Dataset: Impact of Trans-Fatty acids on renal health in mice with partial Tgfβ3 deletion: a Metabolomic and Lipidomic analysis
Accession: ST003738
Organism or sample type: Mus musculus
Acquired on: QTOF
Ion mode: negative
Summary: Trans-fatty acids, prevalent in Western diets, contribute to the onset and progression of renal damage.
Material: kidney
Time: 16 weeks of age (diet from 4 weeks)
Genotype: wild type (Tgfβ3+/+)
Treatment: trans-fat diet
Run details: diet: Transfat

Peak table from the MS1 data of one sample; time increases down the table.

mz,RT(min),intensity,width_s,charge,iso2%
182.058,0.81,2.4e3,9,-,-
362.935,0.81,2.3e3,6,-,-
114.025,0.81,2.1e3,6,-,-
1010.026,0.81,1.8e3,5,-,-
201.039,0.81,1.7e3,4,-,-
794.949,0.81,1.6e3,56,-,-
511.965,0.81,1.3e3,5,-,-
587.979,0.81,1.3e3,4,-,-
106.899,0.81,1.2e3,8,-,-
354.064,0.81,1.2e3,6,-,-
125.097,0.81,1.2e3,8,-,-
124.873,0.81,1.2e3,6,-,-
118.899,0.83,3.1e3,8,-,-
277.123,0.83,3.0e3,6,-,-
133.905,0.83,1.9e3,7,-,-
171.102,0.83,1.6e3,6,-,-
92.902,0.83,1.6e3,14,-,-
341.026,0.83,1.4e3,9,-,-
120.897,0.83,1.4e3,5,-,-
439.943,0.83,1.2e3,6,-,-
389.966,0.83,1.2e3,4,-,-
201.114,0.83,1.1e3,5,-,-
513.962,0.83,1.0e3,5,-,-
128.932,0.83,9.9e2,24,-,-
223.926,0.83,9.4e2,8,-,-
376.191,0.84,2.7e3,4,-,-
144.960,0.84,2.7e3,10,-,-
401.019,0.84,2.5e3,11,-,-
225.021,0.84,1.9e3,10,-,-
559.203,0.84,1.9e3,10,-,-
353.049,0.84,1.8e3,4,-,-
144.990,0.84,1.7e3,6,-,-
188.949,0.84,1.4e3,15,-,-
402.977,0.84,1.4e3,10,-,-
126.936,0.84,1.3e3,20,-,-
225.055,0.84,1.2e3,8,-,-
132.868,0.86,2.8e3,16,-,-
330.954,0.86,2.4e3,7,-,-
150.980,0.86,2.4e3,7,-,-
256.935,0.86,1.8e3,16,-,-
372.963,0.86,1.7e3,9,-,-
227.072,0.86,1.5e3,12,-,-
106.991,0.86,1.3e3,7,-,-
299.026,0.86,1.2e3,26,-,-
456.022,0.86,1.1e3,5,-,-
132.990,0.86,9.8e2,15,-,-
176.980,0.88,2.8e3,7,-,-
152.979,0.88,2.6e3,24,-,-
514.285,0.88,2.4e3,6,-,-
333.077,0.88,2.3e3,13,-,-
402.026,0.88,2.0e3,9,-,-
311.084,0.88,2.0e3,4,-,-
136.863,0.88,1.7e3,7,-,-
267.968,0.88,1.7e3,9,-,-
370.089,0.88,1.3e3,12,-,-
371.958,0.88,1.3e3,9,-,-
329.233,0.88,1.3e3,6,-,-
410.112,0.88,1.2e3,15,-,-
137.025,0.88,9.9e2,9,-,-
215.052,0.89,3.0e3,7,-,-
317.082,0.89,2.8e3,15,1,-
90.905,0.89,2.7e3,24,-,-
235.926,0.89,2.1e3,31,-,-
280.983,0.89,2.1e3,13,-,-
342.005,0.89,2.0e3,14,-,-
128.960,0.89,1.9e3,9,-,-
209.085,0.89,1.3e3,5,-,-
122.931,0.89,1.1e3,7,-,-
204.986,0.89,1.0e3,7,-,-
217.900,0.91,2.6e3,5,-,-
401.919,0.91,2.5e3,4,-,-
180.900,0.91,2.3e3,91,-,-
251.096,0.91,2.2e3,6,-,-
184.948,0.91,2.2e3,7,-,-
211.001,0.91,2.2e3,16,-,-
272.926,0.91,2.1e3,4,-,-
228.936,0.91,2.0e3,4,-,-
183.938,0.91,1.9e3,6,-,-
274.991,0.91,1.7e3,5,-,-
166.994,0.91,1.7e3,16,-,-
218.908,0.91,1.6e3,4,-,-
331.975,0.91,1.5e3,10,-,-
220.904,0.91,1.4e3,4,-,-
539.999,0.91,1.2e3,6,-,-
551.086,0.91,1.2e3,350,-,-
138.907,0.91,1.1e3,10,-,-
305.944,0.91,1.1e3,4,-,-
242.985,0.91,1.0e3,9,-,-
303.944,0.93,2.7e3,6,-,-
391.962,0.93,2.7e3,7,-,-
227.928,0.93,2.7e3,5,-,-
218.982,0.93,2.6e3,7,-,-
108.989,0.93,2.4e3,159,-,-
290.968,0.93,2.0e3,5,-,-
219.897,0.93,1.8e3,5,-,-
236.972,0.93,1.6e3,6,-,-
244.975,0.93,1.6e3,9,-,-
123.005,0.93,1.5e3,15,-,-
258.945,0.93,1.3e3,6,-,-
214.958,0.93,1.2e3,4,-,-
393.958,0.93,1.1e3,6,-,-
293.917,0.93,1.1e3,5,-,-
176.951,0.93,1.1e3,18,-,-
242.944,0.93,9.4e2,52,-,-
330.978,0.94,2.5e3,14,-,-
243.027,0.94,2.3e3,35,-,-
94.918,0.94,1.7e3,15,-,-
322.045,0.94,1.6e3,17,-,-
90.998,0.96,2.9e3,405,-,-
197.061,0.96,2.4e3,14,-,-
300.049,0.96,2.2e3,22,-,-
354.071,0.96,1.5e3,14,-,-
303.030,0.96,1.4e3,68,-,-
207.977,0.96,1.0e3,21,-,-
368.089,0.98,1.5e3,11,-,-
323.128,0.98,9.5e2,103,-,-
357.093,0.99,9.6e2,19,-,-
255.105,1.01,1.4e3,7,-,-
151.897,1.03,2.9e3,75,-,-
380.977,1.03,1.9e3,21,-,-
529.166,1.03,1.6e3,4,-,-
459.203,1.04,2.0e3,7,-,-
430.974,1.04,1.7e3,15,-,-
164.929,1.04,1.6e3,80,-,-
503.166,1.04,1.3e3,4,-,-
548.091,1.04,1.3e3,6,-,-
267.114,1.04,1.2e3,6,-,-
100.953,1.04,1.1e3,23,-,-
165.913,1.08,1.3e3,33,-,-
163.897,1.11,1.2e3,35,-,-
352.857,1.13,1.9e3,59,-,-
166.920,1.13,1.9e3,38,-,-
229.011,1.13,1.3e3,164,-,-
164.896,1.13,1.0e3,20,-,-
152.903,1.18,3.0e3,78,-,-
480.970,1.19,1.4e3,14,-,-
311.223,1.19,1.2e3,12,-,-
338.875,1.19,1.0e3,28,-,-
387.286,1.21,1.7e3,5,-,-
196.894,1.21,1.3e3,59,-,-
259.022,1.23,2.6e3,81,-,-
225.005,1.24,9.8e2,18,-,-
530.967,1.28,1.2e3,14,-,-
315.254,1.34,2.1e3,6,-,-
430.045,1.36,1.0e3,9,-,-
188.948,1.36,9.7e2,23,-,-
417.228,1.38,3.3e3,6,1,-
333.136,1.43,2.0e3,6,-,-
1186.148,1.43,1.3e3,6,-,-
350.127,1.43,1.3e3,6,-,-
211.918,1.43,9.5e2,30,-,-
346.056,1.44,1.2e3,67,-,-
176.953,1.48,9.6e2,23,-,-
580.964,1.49,1.1e3,19,-,-
323.169,1.58,1.5e3,17,-,-
128.975,1.61,9.9e2,47,-,-
266.156,1.63,1.4e3,14,-,-
295.228,1.66,3.1e3,6,1,-
279.164,1.66,1.6e3,7,-,-
485.140,1.66,1.6e3,16,1,-
250.145,1.68,1.1e3,5,-,-
172.991,1.69,9.9e2,34,-,-
154.975,1.71,3.3e3,209,-,-
239.905,1.73,1.4e3,44,-,-
248.081,1.74,2.3e3,59,-,-
184.003,1.74,1.1e3,44,-,-
183.012,1.76,2.7e3,8,-,-
197.028,1.76,2.0e3,14,-,-
485.279,1.78,3.0e3,7,1,-
379.157,1.78,1.7e3,6,-,-
529.306,1.78,1.6e3,6,-,-
694.957,1.79,1.0e3,16,-,-
186.936,1.79,1.0e3,60,-,-
393.172,1.81,2.5e3,15,1,-
319.228,1.83,1.1e3,21,-,-
236.951,1.84,1.1e3,80,-,-
100.953,1.89,1.3e3,46,-,-
225.004,1.91,9.7e2,38,-,-
211.917,1.91,9.4e2,17,-,-
211.021,1.94,1.9e3,211,-,-
221.970,1.94,1.0e3,6,-,-
361.167,1.96,9.9e2,6,-,-
239.906,1.98,1.5e3,23,-,-
240.061,1.99,1.0e3,37,-,-
421.227,2.01,1.8e3,8,-,-
555.273,2.03,2.0e3,8,1,-
386.238,2.03,1.1e3,10,-,-
403.048,2.04,2.2e3,232,-,-
531.273,2.06,2.1e3,7,1,-
221.972,2.11,1.2e3,37,-,-
235.925,2.13,1.9e3,47,-,-
327.234,2.14,1.9e3,6,-,-
119.010,2.14,1.0e3,56,-,-
330.978,2.16,9.5e2,36,-,-
299.260,2.19,3.2e3,8,1,-
552.310,2.19,2.1e3,9,-,-
279.233,2.19,1.5e3,21,-,-
152.995,2.19,1.2e3,68,-,-
181.977,2.19,9.5e2,30,-,-
538.316,2.23,2.0e3,24,-,-
